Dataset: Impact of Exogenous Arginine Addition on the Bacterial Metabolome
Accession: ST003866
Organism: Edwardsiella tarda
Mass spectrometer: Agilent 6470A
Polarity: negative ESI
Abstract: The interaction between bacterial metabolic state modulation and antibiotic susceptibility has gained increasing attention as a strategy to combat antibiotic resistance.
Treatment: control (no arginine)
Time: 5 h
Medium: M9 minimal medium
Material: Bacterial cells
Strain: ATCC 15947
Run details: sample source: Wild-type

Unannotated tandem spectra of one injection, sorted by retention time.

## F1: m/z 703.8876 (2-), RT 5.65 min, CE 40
mass, height
113.034, 0.30
116.070, 0.11
124.039, 0.09
127.050, 0.10
130.086, 0.52
141.066, 0.11
167.045, 0.10
170.092, 0.14
313.261, 0.11
511.323, 0.16
628.856, 0.41
629.357, 0.17
637.863, 0.19
660.377, 0.14
686.369, 0.10
694.884, 1.00
695.386, 0.47
703.892, 0.85

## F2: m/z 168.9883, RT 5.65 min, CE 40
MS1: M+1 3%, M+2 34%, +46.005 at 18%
mass, height
68.994, 0.04
92.995, 0.14
99.004, 0.02
104.995, 0.03
109.028, 0.02
119.010, 0.03
120.989, 0.07
121.009, 0.02
125.096, 0.02
128.995, 0.27
129.015, 0.02
129.035, 0.01
140.996, 0.05
148.985, 0.07
149.001, 0.14
149.041, 0.02
150.988, 0.02
168.989, 1.00

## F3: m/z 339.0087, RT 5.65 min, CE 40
mass, height
78.958, 0.04
110.984, 0.04
130.086, 0.02
167.011, 0.03
171.102, 1.00
172.105, 0.03
185.021, 0.02
214.994, 0.02
219.828, 0.03
323.162, 0.02
339.006, 0.02

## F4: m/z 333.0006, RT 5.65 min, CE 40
mass, height
68.994, 0.21
94.994, 0.34
112.984, 0.32
116.994, 0.54
129.054, 0.33
132.989, 0.22
140.995, 0.43
154.991, 0.28
161.000, 0.57
168.990, 0.30
181.008, 0.43
182.987, 0.52
188.996, 0.91
197.043, 0.27
209.003, 1.00
229.010, 0.66
230.988, 0.28
249.016, 0.37

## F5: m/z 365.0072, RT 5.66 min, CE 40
mass, height
103.919, 0.52
128.995, 0.54
152.996, 0.55
173.002, 0.62
194.988, 0.86
200.997, 1.00
214.993, 0.58
216.989, 0.57
221.003, 0.89
222.981, 0.54
232.983, 0.57
241.010, 0.72
242.988, 0.52
260.979, 0.62
346.938, 0.91
346.995, 0.52
348.920, 0.84
365.005, 0.86

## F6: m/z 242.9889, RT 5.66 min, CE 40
mass, height
92.994, 0.10
116.995, 0.16
118.965, 0.20
128.995, 0.37
146.960, 0.78
166.992, 0.11
174.955, 1.00
175.000, 0.07
178.992, 0.07
179.012, 0.06
182.987, 0.10
194.987, 0.22
202.994, 0.16
208.976, 0.09
222.980, 0.21
223.001, 0.16
225.007, 0.26
242.987, 0.48

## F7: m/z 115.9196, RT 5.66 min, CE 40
mass, height
99.925, 0.53
100.925, 0.01
115.920, 1.00

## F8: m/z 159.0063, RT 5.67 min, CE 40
mass, height
62.988, 0.09
68.994, 0.33
70.998, 0.08
73.007, 0.03
75.004, 0.08
86.993, 0.12
90.998, 0.06
92.994, 0.86
97.065, 0.16
99.924, 0.07
102.987, 0.37
111.004, 0.10
114.987, 0.08
115.075, 0.24
118.993, 0.06
130.982, 1.00
138.999, 0.14
159.006, 0.17

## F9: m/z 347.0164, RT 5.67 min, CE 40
mass, height
68.995, 0.30
116.994, 0.39
128.995, 0.48
155.011, 0.30
166.992, 0.34
178.992, 0.59
179.010, 0.28
183.005, 0.38
194.987, 1.00
198.999, 0.42
214.992, 0.31
222.982, 0.53
223.019, 0.30
224.846, 0.34
224.997, 0.30
242.987, 0.65
262.995, 0.41
278.982, 0.28

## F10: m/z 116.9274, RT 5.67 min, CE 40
mass, height
99.925, 0.18
100.925, 0.02
116.928, 1.00

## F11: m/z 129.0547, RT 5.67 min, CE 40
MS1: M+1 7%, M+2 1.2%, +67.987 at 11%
mass, height
58.993, 0.25
61.987, 0.32
68.994, 0.21
71.013, 0.06
85.028, 0.12
98.938, 0.16
99.925, 0.10
101.059, 0.06
113.925, 0.76
129.055, 1.00

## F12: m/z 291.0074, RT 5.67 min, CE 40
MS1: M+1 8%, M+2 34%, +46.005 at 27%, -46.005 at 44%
mass, height
92.995, 0.07
116.994, 0.32
128.995, 0.07
139.000, 0.08
154.992, 0.07
159.006, 0.08
166.992, 0.60
182.987, 0.08
186.998, 1.00
202.993, 0.12
204.989, 0.15
207.005, 0.45
223.020, 0.08
227.014, 0.12
230.987, 0.15
250.996, 0.17
270.981, 0.12
271.008, 0.11

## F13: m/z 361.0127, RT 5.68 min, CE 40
mass, height
78.958, 0.41
94.994, 0.33
116.995, 0.38
140.995, 0.50
152.995, 0.33
167.010, 0.61
173.002, 0.47
176.996, 0.36
188.996, 0.69
193.008, 0.54
209.003, 0.46
213.014, 0.32
216.990, 1.00
228.990, 0.33
236.998, 0.65
257.007, 0.34
328.998, 0.33
340.988, 0.38

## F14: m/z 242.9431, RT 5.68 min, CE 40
mass, height
92.995, 0.09
116.995, 0.13
118.965, 0.16
128.995, 0.32
145.076, 0.07
146.960, 0.80
152.996, 0.09
154.993, 0.09
166.992, 0.14
172.087, 0.16
174.955, 1.00
182.988, 0.10
194.987, 0.25
195.006, 0.07
202.994, 0.10
222.981, 0.24
223.001, 0.12
225.007, 0.14

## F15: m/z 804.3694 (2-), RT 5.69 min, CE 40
mass, height
127.050, 0.11
128.034, 0.15
130.086, 0.35
243.170, 0.08
373.212, 0.07
440.226, 0.10
470.229, 0.44
471.233, 0.07
482.273, 0.09
488.240, 0.12
610.333, 0.11
786.359, 0.09
795.363, 0.85
795.863, 0.44
796.368, 0.08
804.368, 1.00
1102.485, 0.19
1103.478, 0.09

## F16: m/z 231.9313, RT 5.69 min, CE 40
mass, height
99.925, 1.00
100.932, 0.21
115.919, 0.55
116.927, 0.34
116.994, 0.38
121.028, 0.63
143.951, 0.17
144.922, 0.22
144.990, 0.21
164.033, 0.84
164.995, 0.25
165.018, 0.66
166.991, 0.23
187.941, 0.76
192.991, 0.39
204.989, 0.27
211.984, 0.25
212.996, 0.56

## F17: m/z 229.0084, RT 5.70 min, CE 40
mass, height
92.995, 0.63
94.993, 0.21
116.994, 0.21
132.990, 0.20
140.995, 0.60
142.991, 0.45
152.996, 0.34
160.985, 0.18
161.001, 0.64
168.990, 0.31
180.990, 0.53
181.008, 0.28
185.002, 0.16
188.997, 1.00
189.016, 0.20
208.984, 0.50
209.003, 0.75
229.010, 0.99

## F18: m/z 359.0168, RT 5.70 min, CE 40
mass, height
94.994, 0.28
130.086, 0.59
138.092, 0.27
143.011, 0.28
166.993, 0.28
171.006, 0.53
178.993, 0.36
187.000, 0.43
191.013, 0.44
206.986, 0.39
207.006, 0.31
218.754, 1.00
218.781, 0.58
234.981, 0.38
323.161, 0.77
324.165, 0.60
340.188, 0.49
341.192, 0.39

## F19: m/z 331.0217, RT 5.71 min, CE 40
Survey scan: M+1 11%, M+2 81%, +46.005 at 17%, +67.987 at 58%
mass, height
111.004, 0.35
116.994, 0.39
138.999, 0.37
140.995, 0.49
143.010, 0.61
159.005, 0.49
163.017, 0.72
166.993, 0.41
178.992, 0.78
187.000, 1.00
195.063, 0.89
206.986, 0.60
207.007, 0.80
226.992, 0.58
227.014, 0.64
247.020, 0.45
263.050, 0.51
267.026, 0.41

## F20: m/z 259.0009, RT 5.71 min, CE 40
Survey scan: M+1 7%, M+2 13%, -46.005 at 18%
mass, height
102.947, 0.09
142.992, 0.05
145.007, 0.04
146.937, 0.11
154.992, 1.00
170.987, 0.05
171.006, 0.05
174.998, 0.80
190.992, 0.11
191.013, 0.06
192.989, 0.24
195.005, 0.22
198.981, 0.05
199.001, 0.07
218.987, 0.15
219.008, 0.04
238.994, 0.20
259.003, 0.35

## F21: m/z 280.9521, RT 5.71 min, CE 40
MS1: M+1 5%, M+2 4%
mass, height
79.956, 0.17
98.955, 0.05
116.995, 0.02
128.994, 0.03
130.991, 0.08
144.990, 0.02
152.995, 0.02
156.989, 0.02
164.995, 0.02
168.989, 0.02
176.996, 0.03
192.990, 0.02
194.987, 0.02
197.002, 0.04
232.983, 0.03
240.989, 0.03
260.979, 0.03
280.953, 1.00

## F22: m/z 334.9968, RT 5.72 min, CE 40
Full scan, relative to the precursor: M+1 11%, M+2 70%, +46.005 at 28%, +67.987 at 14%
mass, height
115.919, 0.24
116.927, 0.28
116.995, 0.72
131.070, 0.20
132.989, 0.21
166.992, 0.58
182.986, 0.64
186.998, 0.67
190.992, 0.23
202.993, 0.29
204.989, 0.21
207.004, 0.28
210.981, 0.46
230.986, 0.50
250.995, 0.24
271.001, 0.27
314.989, 0.25
334.994, 1.00

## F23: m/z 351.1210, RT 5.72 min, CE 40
mass, height
78.958, 0.05
94.994, 0.04
115.919, 0.10
116.995, 0.04
130.943, 0.09
140.995, 0.07
155.107, 0.05
178.992, 0.17
183.102, 1.00
185.021, 0.06
198.999, 0.08
206.986, 0.18
218.844, 0.16
226.993, 0.19
247.000, 0.19
267.008, 0.08
287.013, 0.05
351.119, 0.23

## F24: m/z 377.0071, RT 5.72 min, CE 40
mass, height
78.958, 0.39
128.995, 0.43
140.995, 0.55
161.002, 0.55
164.070, 0.69
169.026, 0.43
176.996, 0.43
178.992, 0.54
188.997, 0.77
200.997, 0.41
204.990, 0.74
209.002, 0.55
221.004, 0.53
228.172, 0.48
229.010, 0.63
244.092, 0.65
360.936, 0.40
377.009, 1.00

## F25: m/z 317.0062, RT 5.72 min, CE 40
mass, height
112.984, 1.00
116.994, 0.17
128.994, 0.13
144.990, 0.10
149.001, 0.14
164.996, 0.19
169.007, 0.22
180.972, 0.11
192.991, 0.23
212.997, 0.26
214.993, 0.11
232.982, 0.11
233.006, 0.11
253.012, 0.11
256.982, 0.10
284.973, 0.11
297.002, 0.09
317.010, 0.30

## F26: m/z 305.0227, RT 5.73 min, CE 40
mass, height
89.023, 0.22
92.994, 0.18
116.927, 0.34
140.995, 0.19
154.992, 1.00
161.002, 0.24
174.956, 0.18
181.008, 0.27
192.989, 0.22
201.015, 0.18
216.989, 0.23
220.072, 0.19
220.984, 0.71
240.988, 0.26
244.981, 0.19
264.987, 0.24
286.971, 0.23
305.023, 0.21

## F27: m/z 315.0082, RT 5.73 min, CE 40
mass, height
116.995, 0.20
143.011, 0.12
166.992, 0.15
171.005, 0.38
178.992, 0.14
182.987, 0.15
186.998, 0.12
191.012, 0.39
206.987, 0.23
211.018, 0.15
220.990, 0.17
226.994, 0.13
230.986, 0.19
234.979, 0.19
254.987, 0.17
274.993, 0.16
295.005, 0.19
315.009, 1.00

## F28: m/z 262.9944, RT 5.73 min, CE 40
mass, height
92.928, 0.08
111.005, 0.08
116.994, 0.08
127.075, 0.10
128.995, 0.21
156.989, 0.11
159.005, 0.11
166.992, 0.19
178.992, 0.09
179.012, 0.10
194.987, 0.35
195.063, 1.00
202.995, 0.09
214.994, 0.15
222.980, 0.30
223.005, 0.10
242.985, 0.34
243.008, 0.08

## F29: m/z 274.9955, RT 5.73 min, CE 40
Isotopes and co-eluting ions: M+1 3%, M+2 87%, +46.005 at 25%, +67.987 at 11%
mass, height
70.993, 0.13
92.994, 0.45
120.989, 0.85
128.995, 0.21
140.995, 0.62
142.991, 0.27
161.002, 0.81
170.987, 0.36
178.992, 0.19
190.992, 0.24
206.897, 0.17
206.987, 0.25
210.999, 0.25
214.994, 0.17
231.006, 0.40
234.979, 0.23
254.983, 0.25
274.991, 1.00

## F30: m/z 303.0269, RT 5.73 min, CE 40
mass, height
92.994, 0.17
104.994, 0.14
128.995, 0.16
142.991, 0.15
154.992, 0.21
159.044, 0.66
170.986, 0.23
178.992, 0.18
198.981, 0.16
199.001, 0.15
216.989, 0.23
218.986, 0.17
235.060, 0.36
262.994, 0.17
268.942, 0.24
282.982, 0.28
284.974, 1.00
303.027, 0.16
